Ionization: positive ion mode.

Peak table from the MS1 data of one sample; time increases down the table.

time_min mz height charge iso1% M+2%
12.72 165.984 2.0e1 - - -
12.73 241.882 2.0e1 - - -
12.74 165.988 2.3e1 - - -
12.74 115.965 3.5e1 - - -
12.74 113.014 2.7e1 - - -
12.75 143.957 2.8e1 - - -
12.75 588.361 2.1e1 - - -
12.80 112.516 2.5e1 - - -
12.81 141.958 3.5e1 - - -
12.81 545.385 3.3e1 - - -
12.81 335.262 3.0e1 - - -
12.84 115.962 2.4e1 - - -
12.86 141.984 2.8e1 - - -
12.88 182.963 2.5e1 - - -
12.88 813.463 2.1e1 - - -
12.89 813.442 2.2e1 - - -
12.89 165.988 2.0e1 - - -
12.90 545.373 4.7e1 - - -
12.93 143.962 3.2e1 - - -
12.96 531.272 4.3e1 - - -
12.96 927.444 2.2e1 - - -
12.97 812.453 5.6e1 - - -
12.97 338.274 4.8e1 - - -
12.98 509.282 5.0e1 - - -
12.99 875.519 3.6e1 - - -
12.99 898.521 2.2e1 - - -
13.00 273.083 2.5e1 - - -
13.00 926.412 2.1e1 - - -
13.01 749.421 2.4e1 - - -
13.01 141.956 2.2e1 - - -
13.02 271.085 4.4e1 - - -
13.03 141.986 2.6e1 - - -
13.04 531.263 5.0e1 - - -
13.04 143.959 4.3e1 - - -
13.04 473.265 2.5e1 - - -
13.04 900.468 2.5e1 - - -
13.05 977.435 2.1e1 - - -
13.06 693.456 8.2e1 - - -
13.06 533.406 3.6e1 - - -
13.06 497.304 2.9e1 - - -
13.06 271.080 4.1e1 - - -
13.07 748.416 6.7e1 1 58 -
13.07 901.471 5.6e1 2 73 -
13.07 742.475 4.7e1 - - -
13.07 829.437 4.4e1 - - -
13.07 975.443 2.7e1 - - -
13.07 689.419 2.4e1 - - -
13.07 649.398 2.0e1 - - -
13.08 812.461 5.6e1 1 42 -
13.08 464.213 3.5e1 - - -
13.08 903.472 3.0e1 - - -
13.08 335.151 2.9e1 - - -
13.08 719.355 2.0e1 - - -
13.09 693.449 9.0e1 1 54 -
13.09 335.256 8.5e1 - - -
13.09 927.429 3.6e1 - - -
13.09 271.188 3.6e1 - - -
13.09 855.503 3.0e1 - - -
13.09 869.438 2.4e1 - - -
13.09 900.483 2.3e1 - - -
13.11 547.388 2.4e1 - - -
13.11 493.176 2.2e1 - - -
13.14 243.883 2.3e1 - - -
13.17 261.220 3.1e1 - - -
13.17 335.146 2.5e1 - - -
13.18 595.289 4.6e1 - - -
13.19 493.167 3.2e1 - - -
13.22 243.883 2.2e1 - - -
13.22 436.245 2.0e1 - - -
13.23 140.994 3.3e1 - - -
13.23 112.515 2.5e1 - - -
13.24 115.964 2.9e1 - - -
13.25 870.482 2.6e1 - - -
13.26 263.235 7.3e1 - - -
13.26 184.986 4.6e1 - - -
13.27 491.167 9.1e1 1 29 57
13.27 182.961 3.3e1 - - -
13.27 436.248 2.8e1 - - -
13.28 158.961 2.4e1 - - -
13.28 869.494 5.5e1 1 59 31
13.30 869.480 5.9e1 - - -
13.30 709.448 2.5e1 - - -
13.30 591.092 2.4e1 - - -
13.31 493.167 3.9e1 - - -
13.31 458.234 3.7e1 - - -
13.31 489.158 2.1e1 - - -
13.33 491.161 7.8e1 - - -
13.33 182.966 2.6e1 - - -
13.33 925.422 2.1e1 - - -
13.34 141.989 3.1e1 - - -
13.34 515.315 2.1e1 - - -
13.35 545.374 2.5e1 - - -
13.38 335.257 2.7e1 - - -
13.38 749.447 2.2e1 - - -
13.39 540.194 2.2e1 - - -
13.40 141.984 3.7e1 - - -
13.41 141.958 2.6e1 - - -
13.42 353.268 7.8e1 - - -
13.43 918.519 3.3e1 - - -
13.44 143.961 3.9e1 - - -
13.44 158.964 2.3e1 - - -
13.45 186.981 2.8e1 - - -
13.46 918.502 2.4e1 - - -
13.47 290.605 3.7e1 - - -
13.48 143.959 4.4e1 - - -
13.49 336.325 2.7e1 - - -
13.50 263.239 2.7e1 - - -
13.50 542.192 2.3e1 - - -
13.50 491.170 2.1e1 - - -
13.51 987.505 3.7e1 - - -
13.52 464.201 3.6e1 - - -
13.53 947.516 2.1e1 - - -
13.54 538.190 2.3e1 - - -
13.54 339.283 2.1e1 - - -
13.55 888.521 5.5e1 1 50 -
13.55 184.985 4.8e1 - - -
13.55 530.384 4.4e1 - - -
13.55 705.330 3.2e1 - - -
13.55 531.260 2.0e1 - - -
13.55 706.346 2.0e1 - - -
13.56 464.208 3.6e1 2 71 -
13.56 547.397 2.0e1 - - -
13.56 673.425 2.9e1 1 45 -
13.56 512.213 2.1e1 - - -
13.57 270.594 2.5e1 - - -
13.57 616.407 2.2e1 - - -
13.58 705.347 3.4e1 - - -
13.58 338.268 2.8e1 - - -
13.58 263.239 2.3e1 - - -
13.58 973.418 2.2e1 - - -
13.59 617.422 2.8e1 - - -
13.59 1019.457 2.1e1 - - -
13.60 580.208 3.4e1 - - -
13.60 600.410 2.6e1 - - -
13.60 300.976 2.3e1 - - -
13.61 917.515 5.3e1 - - -
13.61 271.091 4.6e1 - - -
13.61 182.963 2.4e1 - - -
13.61 291.107 2.3e1 - - -
13.61 541.180 8.0e1 - - -
13.61 1021.438 6.4e1 - - -
13.61 141.983 3.8e1 - - -
13.61 988.508 3.5e1 - - -
13.61 639.111 2.7e1 - - -
13.61 491.274 2.4e1 - - -
13.61 615.394 2.0e1 - - -
13.61 473.262 2.0e1 - - -
13.62 1023.450 3.7e1 1 51 -
13.62 449.263 2.1e1 - - -
13.63 537.184 4.7e1 - - -
13.63 511.726 3.1e1 - - -
13.63 534.288 3.0e1 - - -
13.63 243.883 2.4e1 - - -
13.63 607.181 2.2e1 - - -
13.64 541.188 8.8e1 - - -
13.64 270.093 8.4e1 - - -
13.64 540.187 7.4e1 - - -
13.64 967.539 3.5e1 - - -
13.64 947.516 2.8e1 - - -
13.64 538.178 2.8e1 - - -
13.65 713.196 3.0e1 - - -
13.66 1021.449 6.7e1 - - -
13.66 484.275 4.8e1 - - -
13.66 705.377 2.5e1 - - -
13.67 987.510 7.0e1 1 55 -
13.67 917.506 5.7e1 - - -
13.67 511.221 5.2e1 - - -
13.67 673.417 3.1e1 1 52 -
13.67 527.228 2.1e1 - - -
13.67 290.606 6.4e1 - - -
13.67 313.261 4.5e1 - - -
13.67 291.606 4.2e1 - - -
13.67 300.976 3.1e1 - - -
13.68 448.253 7.0e1 - - -
13.68 512.220 2.8e1 - - -
13.69 578.190 3.7e1 - - -
13.69 673.429 3.0e1 - - -
13.69 542.191 2.7e1 - - -
13.69 685.121 2.0e1 - - -
13.70 711.192 4.3e1 - - -
13.70 536.184 3.2e1 - - -
13.70 115.966 2.7e1 - - -
13.70 491.163 2.3e1 - - -
13.71 263.235 2.5e1 - - -
13.71 277.215 2.1e1 - - -
13.72 418.241 2.3e1 - - -
13.72 511.727 2.3e1 - - -
13.72 541.180 7.9e1 - - -
13.72 527.241 2.5e1 - - -
13.73 748.429 2.3e1 - - -
13.73 634.412 2.2e1 - - -
13.74 336.326 7.6e1 - - -
13.74 691.411 4.1e1 - - -
13.75 691.396 3.4e1 - - -
13.75 376.314 3.1e1 - - -
13.75 563.382 2.0e1 - - -
13.76 417.236 7.1e1 - - -
13.76 747.427 4.9e1 - - -
13.76 338.271 2.3e1 - - -
13.78 165.989 2.0e1 - - -
